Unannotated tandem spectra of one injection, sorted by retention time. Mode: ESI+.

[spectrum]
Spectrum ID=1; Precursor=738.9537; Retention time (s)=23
n|Ion m/z|int
1|640.864|100
2|542.885|78
3|640.690|75
4|542.715|73
5|234.917|54
6|332.894|52
7|558.689|50
8|292.876|48
9|316.921|39
10|294.877|37
11|444.739|36
12|136.940|34
13|346.932|34
14|286.803|31
15|362.907|29
16|308.850|27
17|166.949|27
18|270.827|26
19|310.845|26
20|466.786|24
21|442.743|22
22|512.880|22

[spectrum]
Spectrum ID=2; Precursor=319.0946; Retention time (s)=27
n|Ion m/z|int
1|319.099|100
2|138.938|47
3|136.940|35
4|220.941|26
5|218.944|14
6|236.915|14
7|234.916|6
8|220.902|5
9|122.925|2
10|274.905|2
11|258.982|1
12|94.929|1

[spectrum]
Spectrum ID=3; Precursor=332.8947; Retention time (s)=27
n|Ion m/z|int
1|136.940|100
2|234.918|78
3|332.895|32

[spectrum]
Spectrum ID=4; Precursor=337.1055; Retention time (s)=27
n|Ion m/z|int
1|337.106|100
2|138.939|22
3|236.914|19
4|238.915|16
5|136.939|11
6|140.936|6
7|255.013|5
8|261.932|5
9|255.099|4
10|238.997|3
11|239.100|3
12|178.874|3
13|277.060|2
14|112.896|2
15|254.075|2
16|292.902|2
17|59.063|2
18|234.920|2
19|96.923|2
20|239.116|2
21|255.066|1
22|292.886|1

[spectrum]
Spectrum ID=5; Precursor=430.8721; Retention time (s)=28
n|Ion m/z|int
1|234.917|100
2|332.895|99
3|136.940|73
4|430.873|31
5|274.098|3

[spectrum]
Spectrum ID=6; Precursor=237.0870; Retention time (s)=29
n|Ion m/z|int
1|138.938|100
2|136.939|48
3|237.091|31
4|176.876|8
5|219.139|5
6|219.073|4
7|98.976|4
8|159.031|3
9|149.095|3

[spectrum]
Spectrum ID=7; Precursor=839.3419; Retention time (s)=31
n|Ion m/z|int
1|453.169|100
2|425.138|50
3|839.346|17

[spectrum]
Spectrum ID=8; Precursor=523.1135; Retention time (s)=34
n|Ion m/z|int
1|425.137|100
2|523.117|11

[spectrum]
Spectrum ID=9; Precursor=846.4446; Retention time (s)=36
n|Ion m/z|int
1|415.212|100
2|432.239|51
3|846.446|27
4|119.085|10
5|281.138|7
6|135.079|3

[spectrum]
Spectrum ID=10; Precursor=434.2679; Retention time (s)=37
n|Ion m/z|int
1|417.218|100
2|119.086|39
3|120.089|25
4|135.080|15
5|136.083|12
6|283.143|8
7|121.092|6
8|282.142|6
9|416.216|5
10|137.086|4
11|107.086|3
12|399.213|2
13|281.138|2

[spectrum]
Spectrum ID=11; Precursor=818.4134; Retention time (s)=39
n|Ion m/z|int
1|415.214|100
2|432.238|55
3|818.418|38
4|387.180|34
5|404.208|13
6|119.085|9
7|281.142|6
8|135.080|2

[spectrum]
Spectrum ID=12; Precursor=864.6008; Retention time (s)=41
n|Ion m/z|int
1|416.217|100
2|415.213|77
3|433.238|63
4|432.235|56
5|417.216|56
6|453.169|48
7|434.247|31
8|450.251|30
9|449.241|29
10|297.137|27
11|450.175|27
12|864.595|25
13|298.136|21
14|119.085|17
15|448.230|14
16|431.201|13
17|454.172|9
18|281.134|6
19|133.063|6
20|299.132|5
21|282.146|5
22|431.221|5

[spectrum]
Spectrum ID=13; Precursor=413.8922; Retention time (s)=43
n|Ion m/z|int
1|119.088|100
2|133.064|58
3|397.247|57
4|397.195|40
5|263.132|39
6|134.070|29
7|396.193|29
8|396.310|23
9|341.197|21
10|88.110|19
11|111.043|18
12|157.098|18
13|135.079|17
14|280.130|16
15|379.187|11
16|353.962|11
17|83.052|10
18|88.119|9
19|120.088|6
20|105.075|6
21|170.098|4

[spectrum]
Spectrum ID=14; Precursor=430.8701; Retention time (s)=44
n|Ion m/z|int
1|133.065|100
2|297.134|74
3|279.123|19
4|415.224|8
5|414.204|6
6|151.073|6
7|415.204|6
8|129.054|5
9|135.083|4
10|263.128|4
11|413.206|4
12|280.133|3
13|395.189|3
14|105.072|3

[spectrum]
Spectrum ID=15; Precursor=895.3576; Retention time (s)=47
n|Ion m/z|int
1|481.161|100
2|453.167|37

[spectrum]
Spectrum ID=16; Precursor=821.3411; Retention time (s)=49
n|Ion m/z|int
1|453.169|100
2|821.343|20
3|407.140|13
4|437.195|5
5|407.187|2

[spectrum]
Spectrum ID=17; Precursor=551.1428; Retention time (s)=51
n|Ion m/z|int
1|453.169|100
2|491.124|47
3|551.147|38
4|136.940|4

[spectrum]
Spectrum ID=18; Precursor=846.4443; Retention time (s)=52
n|Ion m/z|int
1|415.213|100
2|432.239|28
3|846.443|22
4|119.085|8
5|281.138|6
6|135.080|2

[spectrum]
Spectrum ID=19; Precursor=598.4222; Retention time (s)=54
n|Ion m/z|int
1|230.248|100
2|598.423|65
3|405.010|8
4|518.384|4
5|320.121|4
6|184.073|4
7|581.223|4
8|538.151|4
9|563.266|3
10|537.175|3
11|581.427|3
12|563.329|3
13|375.249|3
14|371.231|3
15|319.118|2
16|538.085|2
17|292.988|2

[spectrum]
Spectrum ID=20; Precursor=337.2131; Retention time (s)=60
n|Ion m/z|int
1|337.213|100
2|59.063|61
3|279.090|8
4|133.065|5
5|187.108|4
6|119.086|3
7|157.099|3
8|254.073|2
9|159.118|2
10|319.236|2
11|129.069|2
12|277.002|2
13|144.087|1
14|201.047|1
15|319.171|1
16|305.209|1

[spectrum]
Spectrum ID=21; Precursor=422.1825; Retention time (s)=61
n|Ion m/z|int
1|405.162|100
2|349.098|86
3|422.186|54
4|293.042|15
5|175.013|6
6|321.228|6
7|119.026|6
8|293.027|4
9|231.012|2
10|227.043|2
11|387.318|2
12|362.203|2

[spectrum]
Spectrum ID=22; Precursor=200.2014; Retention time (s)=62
n|Ion m/z|int
1|98.976|100
2|200.201|75
3|140.001|20
4|159.033|14
5|158.997|12
6|54.988|7
7|102.090|4
8|182.138|3
9|88.077|2
10|183.032|2
11|71.952|2

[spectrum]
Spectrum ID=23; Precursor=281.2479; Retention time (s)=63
n|Ion m/z|int
1|151.027|100
2|150.026|77
3|149.023|61
4|281.248|20
5|207.090|19
6|206.090|11
7|205.086|6
8|121.030|6
9|122.031|5
10|123.039|5
11|253.251|4
12|245.227|4
13|263.212|4
14|109.100|4
15|95.083|4
16|135.079|4
17|81.071|3
18|119.087|3
19|225.103|3
20|263.243|3
21|161.132|2
22|97.101|2

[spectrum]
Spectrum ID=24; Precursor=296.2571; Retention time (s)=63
n|Ion m/z|int
1|149.023|100
2|279.160|25
3|296.256|21
4|205.086|20
5|121.029|3

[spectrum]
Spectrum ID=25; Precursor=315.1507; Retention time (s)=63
n|Ion m/z|int
1|273.091|100
2|91.055|90
3|173.171|87
4|151.028|64
5|150.028|62
6|92.058|62
7|174.176|59
8|149.022|38
9|149.035|31
10|298.244|28
11|280.241|27
12|143.159|23
13|172.163|22
14|142.154|21
15|144.165|21
16|207.086|21
17|280.229|18
18|186.175|17
19|59.064|17
20|206.093|14
21|172.173|13
22|205.089|13

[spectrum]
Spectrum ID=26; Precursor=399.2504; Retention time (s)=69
n|Ion m/z|int
1|399.248|100
2|317.117|26
3|299.161|21
4|199.071|15
5|119.085|10
6|265.135|8
7|250.095|8
8|135.080|6
9|338.966|5
10|136.084|5
11|256.963|4
12|208.105|3
13|382.288|3
14|107.085|3
15|209.105|3
16|207.098|3
17|133.067|3
18|200.116|3
19|101.098|2
20|136.056|2
21|59.062|2
22|108.090|2

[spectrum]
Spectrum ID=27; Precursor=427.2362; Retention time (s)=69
n|Ion m/z|int
1|427.238|100
2|59.062|17
3|385.181|4
4|119.080|4
5|315.187|3
6|410.194|3
7|410.302|3
8|383.174|3
9|88.111|2
10|296.256|2
11|306.939|1
12|329.109|1
13|120.089|1
14|329.124|1
15|298.049|1

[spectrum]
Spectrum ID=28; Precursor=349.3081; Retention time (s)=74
n|Ion m/z|int
1|349.305|100
2|59.063|50
3|314.278|18
4|136.059|9
5|149.022|7
6|332.273|7
7|137.064|6
8|314.919|5
9|184.996|4
10|289.023|4
11|296.917|3
12|265.177|3
13|157.101|2
14|289.224|2
15|266.138|2
16|105.073|2
17|296.931|2
18|265.160|2
19|137.056|2
20|98.985|1
21|286.892|1
22|254.906|1

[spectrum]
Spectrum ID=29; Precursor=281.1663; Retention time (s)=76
n|Ion m/z|int
1|151.028|100
2|150.025|85
3|149.024|68
4|281.163|35
5|207.092|17
6|206.091|11
7|121.028|5
8|122.030|4
9|205.080|4
10|123.032|3
11|239.151|3
12|57.074|2
13|253.255|2

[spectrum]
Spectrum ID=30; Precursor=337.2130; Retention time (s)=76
n|Ion m/z|int
1|59.062|100
2|337.212|83
3|279.094|12
4|119.086|5
5|279.185|3

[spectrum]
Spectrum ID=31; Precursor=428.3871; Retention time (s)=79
n|Ion m/z|int
1|428.385|100
2|59.062|26
3|411.235|8
4|393.296|6
5|88.113|6
6|368.042|6
7|375.319|4
8|368.003|4
9|120.091|2
10|119.084|2
11|411.207|2
12|383.332|2
13|88.077|2
14|249.116|2
15|133.070|1
16|102.130|1
17|74.095|1

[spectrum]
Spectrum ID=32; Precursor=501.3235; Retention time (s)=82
n|Ion m/z|int
1|380.264|100
2|122.071|93
3|59.062|29
4|126.036|8
5|416.221|3

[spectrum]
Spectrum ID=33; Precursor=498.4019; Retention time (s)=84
n|Ion m/z|int
1|498.400|100
2|481.373|27
3|327.204|21
4|184.073|17
5|185.075|7
6|133.088|7
7|186.077|6
8|372.976|4
9|89.064|3
10|177.114|2
11|88.115|2
12|221.130|2
13|480.340|1
14|463.110|1
15|481.263|1
16|283.172|1
17|86.098|1
18|155.186|1
19|177.104|1
20|346.183|1
21|239.146|1
22|481.312|1

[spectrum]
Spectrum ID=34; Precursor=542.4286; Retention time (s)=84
n|Ion m/z|int
1|542.434|100
2|483.246|16
3|525.398|15
4|371.235|9
5|525.427|5
6|146.980|5
7|525.157|4
8|221.142|4
9|287.274|4
10|89.059|3
11|177.112|3
12|243.234|3
13|371.255|2
14|413.196|2
15|371.216|2
16|133.084|2
17|133.095|2
18|247.229|1
19|88.114|1
20|483.294|1

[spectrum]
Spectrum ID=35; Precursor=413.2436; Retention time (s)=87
n|Ion m/z|int
1|59.061|100
2|133.065|35
3|279.120|35
4|252.195|20
5|395.306|19
6|293.173|13
7|396.315|10
8|395.164|10
9|353.241|7
10|101.108|7
11|311.216|6
12|119.084|5
13|396.234|5
14|331.204|4
15|312.211|4
16|135.081|4
17|129.070|4
18|113.016|4
19|105.068|3
20|395.283|2

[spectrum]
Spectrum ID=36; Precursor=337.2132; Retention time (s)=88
n|Ion m/z|int
1|59.063|100
2|337.213|64
3|320.286|5
4|279.098|3
5|216.949|3

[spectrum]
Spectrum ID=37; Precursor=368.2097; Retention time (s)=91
n|Ion m/z|int
1|267.163|100
2|333.280|34
3|350.306|21
4|327.183|20
5|88.113|10
6|368.213|8
7|211.166|6
8|308.191|6
9|351.302|5
10|285.177|4
11|89.116|4
12|133.070|4
13|351.279|4
14|135.116|4
15|228.197|3
16|193.152|3
17|91.055|3
18|201.141|3
19|309.232|3
20|89.122|3
21|193.169|3
22|255.217|3

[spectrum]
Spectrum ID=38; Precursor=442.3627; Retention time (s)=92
n|Ion m/z|int
1|442.366|100
2|425.289|12
3|369.057|10
4|59.062|10
5|88.114|8
6|425.253|8
7|425.114|5
8|407.273|4
9|407.336|4
10|383.232|4
11|406.352|3
12|189.008|3
13|102.124|2
14|312.993|2
15|251.190|2
16|85.100|2
17|102.136|1
18|407.246|1

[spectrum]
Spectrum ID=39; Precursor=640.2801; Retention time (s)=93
n|Ion m/z|int
1|623.257|100
2|640.287|20
3|567.196|16
4|393.088|3

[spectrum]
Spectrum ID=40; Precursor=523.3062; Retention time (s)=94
n|Ion m/z|int
1|184.072|100
2|185.076|25
3|523.298|15
4|505.350|9
5|125.000|4

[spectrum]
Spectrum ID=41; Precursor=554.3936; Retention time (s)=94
n|Ion m/z|int
1|496.340|100
2|184.071|12
3|478.335|6
4|104.107|3

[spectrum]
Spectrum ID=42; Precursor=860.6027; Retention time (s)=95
n|Ion m/z|int
1|314.342|100
2|860.604|50
3|800.377|4
4|800.304|3
5|800.260|3
6|800.446|3
7|842.514|2

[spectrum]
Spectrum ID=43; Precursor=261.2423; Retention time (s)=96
n|Ion m/z|int
1|98.976|100
2|141.041|65
3|160.002|40
4|99.977|39
5|89.063|39
6|140.006|27
7|141.006|22
8|160.039|17
9|159.000|17
10|201.071|13
11|159.027|12
12|59.061|11
13|200.023|6
14|82.997|4

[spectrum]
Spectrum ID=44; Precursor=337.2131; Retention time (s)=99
n|Ion m/z|int
1|59.063|100
2|337.211|66
3|279.091|6
4|277.194|4

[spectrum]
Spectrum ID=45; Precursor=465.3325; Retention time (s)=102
n|Ion m/z|int
1|465.335|100
2|59.063|25
3|301.141|5
4|315.156|4
5|404.983|3
6|235.147|2
7|102.125|2
8|448.198|2
9|293.179|1
10|209.077|1
11|342.024|1
12|405.165|1
13|88.117|1
14|233.012|1

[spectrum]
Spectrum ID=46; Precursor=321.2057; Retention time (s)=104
n|Ion m/z|int
1|286.174|100
2|200.968|32
3|204.096|24
4|261.035|22
5|280.015|14
6|261.018|13
7|233.154|9
8|59.061|9
9|304.230|7
10|121.009|7
11|149.028|5
12|111.115|2

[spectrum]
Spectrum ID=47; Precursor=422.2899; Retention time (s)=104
n|Ion m/z|int
1|127.111|100
2|405.262|87
3|149.021|64
4|229.147|48
5|109.100|21
6|369.324|10
7|279.153|10
8|371.286|9
9|362.171|9
10|257.167|7
11|113.134|7
12|387.310|7
13|279.166|5
14|71.084|4
15|321.220|4
16|306.083|4
17|215.131|3
18|71.089|3
19|59.062|2

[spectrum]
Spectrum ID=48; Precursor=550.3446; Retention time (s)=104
n|Ion m/z|int
1|533.290|100
2|119.084|30
3|184.073|25
4|237.162|18
5|309.138|10
6|413.197|6
7|133.063|6
8|279.123|4
9|399.230|4
10|235.157|3
11|515.271|3
12|235.139|3
13|135.082|3
14|277.186|3
15|129.053|3
16|297.134|2
17|175.065|2

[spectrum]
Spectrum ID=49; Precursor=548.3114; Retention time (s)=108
n|Ion m/z|int
1|548.315|100
2|184.073|30
3|489.245|10
4|489.222|5
5|530.346|4
6|120.085|3
7|413.196|3
8|119.084|3
9|133.062|3
10|531.257|2
11|414.201|2
12|270.270|1
13|414.184|1
14|124.999|1
15|451.402|1
16|270.284|1
17|531.172|1
18|530.376|1
19|104.107|1
20|185.076|1

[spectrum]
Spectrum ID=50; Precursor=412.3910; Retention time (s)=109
n|Ion m/z|int
1|412.390|100
2|59.064|27
3|88.111|5
4|293.179|4
5|395.290|4
6|377.291|4
7|102.129|3
8|360.132|3
9|352.214|3
10|352.052|3
11|184.074|2
12|100.109|2
13|324.317|2
14|85.087|1
15|119.088|1

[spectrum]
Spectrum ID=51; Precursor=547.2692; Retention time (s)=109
n|Ion m/z|int
1|547.275|100
2|119.086|33
3|413.196|25
4|279.121|14
5|133.063|11
6|467.421|10
7|184.072|10
8|450.374|7
9|529.337|6
10|530.393|6
11|487.210|5
12|185.073|5
13|487.174|3
14|427.171|3
15|450.409|3
16|529.253|2
17|488.273|2
18|129.057|2
19|151.077|2
20|489.260|2
21|133.086|1
22|529.292|1

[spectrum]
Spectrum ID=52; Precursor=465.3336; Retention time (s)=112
n|Ion m/z|int
1|465.334|100
2|235.147|61
3|331.147|30
4|59.062|25
5|220.127|17
6|237.164|16
7|313.133|6
8|119.086|6
9|281.114|5
10|131.091|5
11|299.120|4
12|197.078|4
13|301.142|4
14|222.143|3
15|225.072|3
16|145.102|3
17|223.156|2
18|167.060|2
19|223.142|2
20|165.048|2
21|405.164|2
22|249.170|2

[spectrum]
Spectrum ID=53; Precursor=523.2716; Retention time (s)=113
n|Ion m/z|int
1|184.072|100
2|59.062|51
3|505.350|48
4|185.076|31
5|104.106|19
6|235.148|7
7|125.000|6
8|504.353|5
9|340.291|5
10|394.340|5

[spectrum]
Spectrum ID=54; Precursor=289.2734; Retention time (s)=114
n|Ion m/z|int
1|254.214|100
2|57.075|90
3|187.947|76
4|85.103|71
5|71.086|65
6|272.245|46
7|254.198|44
8|107.074|43
9|88.108|39
10|136.928|33
11|133.099|32
12|169.067|18

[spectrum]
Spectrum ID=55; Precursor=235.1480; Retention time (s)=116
n|Ion m/z|int
1|220.123|100
2|179.107|38
3|205.102|22
4|219.139|10
5|219.121|7
6|203.087|7
7|57.072|7
8|217.201|3
9|189.067|3

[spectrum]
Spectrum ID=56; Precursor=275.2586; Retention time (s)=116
n|Ion m/z|int
1|256.961|100
2|154.973|53
3|113.955|41
4|256.971|40
5|216.133|38
6|257.264|37
7|174.126|27
8|173.127|27
9|107.070|27
10|135.104|18
11|119.090|17
12|98.977|10
13|258.139|8
14|57.072|8
15|215.086|8

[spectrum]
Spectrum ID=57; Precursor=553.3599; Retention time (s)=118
n|Ion m/z|int
1|553.356|100
2|432.292|17
3|122.070|16
4|126.035|1
5|495.266|1

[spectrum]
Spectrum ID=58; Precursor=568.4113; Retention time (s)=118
n|Ion m/z|int
1|510.356|100
2|568.406|14
3|184.072|10
4|492.344|6

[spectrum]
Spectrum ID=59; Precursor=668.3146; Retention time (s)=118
n|Ion m/z|int
1|651.290|100
2|608.321|47
3|668.314|29
4|577.212|13
5|633.272|12
6|595.210|6
7|532.335|6
8|503.161|5
9|548.304|4
10|595.257|4
11|608.252|3
12|521.142|3
13|606.273|2
14|539.143|2
15|219.174|2
16|595.230|2

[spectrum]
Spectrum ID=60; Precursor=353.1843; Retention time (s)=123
n|Ion m/z|int
1|353.189|100
2|336.312|29
3|83.050|6
4|319.300|4
5|159.020|3
6|147.117|3
7|335.296|2
8|301.292|2
9|147.080|1
10|74.097|1
11|211.052|1
12|318.289|1
13|55.057|1
14|81.071|1
15|95.086|1
16|215.084|1
17|109.101|1
18|300.273|1
19|57.074|1
20|270.109|1
21|335.217|1
22|67.056|1

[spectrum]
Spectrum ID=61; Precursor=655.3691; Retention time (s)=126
n|Ion m/z|int
1|655.376|100
2|125.108|42
3|638.305|16
4|599.251|7
5|579.515|5
6|377.122|3
7|123.094|2
8|611.197|2
9|219.180|2
10|624.201|2
11|619.396|2
12|595.065|2
13|529.352|2
14|167.156|1
15|377.311|1
16|184.075|1
17|592.237|1
18|582.297|1
19|535.336|1
20|125.075|1
21|59.062|1
22|104.112|1

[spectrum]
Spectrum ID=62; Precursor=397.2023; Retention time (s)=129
n|Ion m/z|int
1|397.200|100
2|119.085|51
3|263.127|21
4|380.329|7
5|135.082|6
6|380.284|5
7|196.124|4
8|270.231|4
9|133.063|3
10|296.192|3
11|207.099|3
12|197.124|3
13|195.126|2
14|379.317|2
15|145.103|2
16|91.064|2
17|362.262|1
18|197.137|1
19|296.201|1
20|287.147|1
21|159.118|1
22|117.066|1

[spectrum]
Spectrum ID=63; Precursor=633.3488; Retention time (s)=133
n|Ion m/z|int
1|573.414|100
2|355.282|27
3|102.129|18
4|573.359|15
5|573.338|11
6|377.195|10
7|573.466|7
8|591.428|7
9|377.126|6
10|103.129|5
11|103.087|4
12|364.193|4
13|101.106|4
14|453.196|3
15|217.052|3
16|295.201|3
17|631.461|2
18|219.156|2
19|551.441|2
20|261.043|2

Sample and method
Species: Homo sapiens
Study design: Lipidomics of HuH-7_Lok liver cells with stable overexpression of NAFLD-associated genes (TM6SF2 wild type and E167K variant) or antisense knockdown, grown in delipidated serum medium and loaded with oleic acid. The design compares variant and wild-type overexpression with vector controls, and knockdown with scrambled controls.
Run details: strain: HuH-7_Lok; medium: delipidated serum DMEM; time: 24 hours; treatment: BSA-oleic acid; dose: 200 uM; genotype: empty vector; method: positive mode QTOF; material: cells
Dataset: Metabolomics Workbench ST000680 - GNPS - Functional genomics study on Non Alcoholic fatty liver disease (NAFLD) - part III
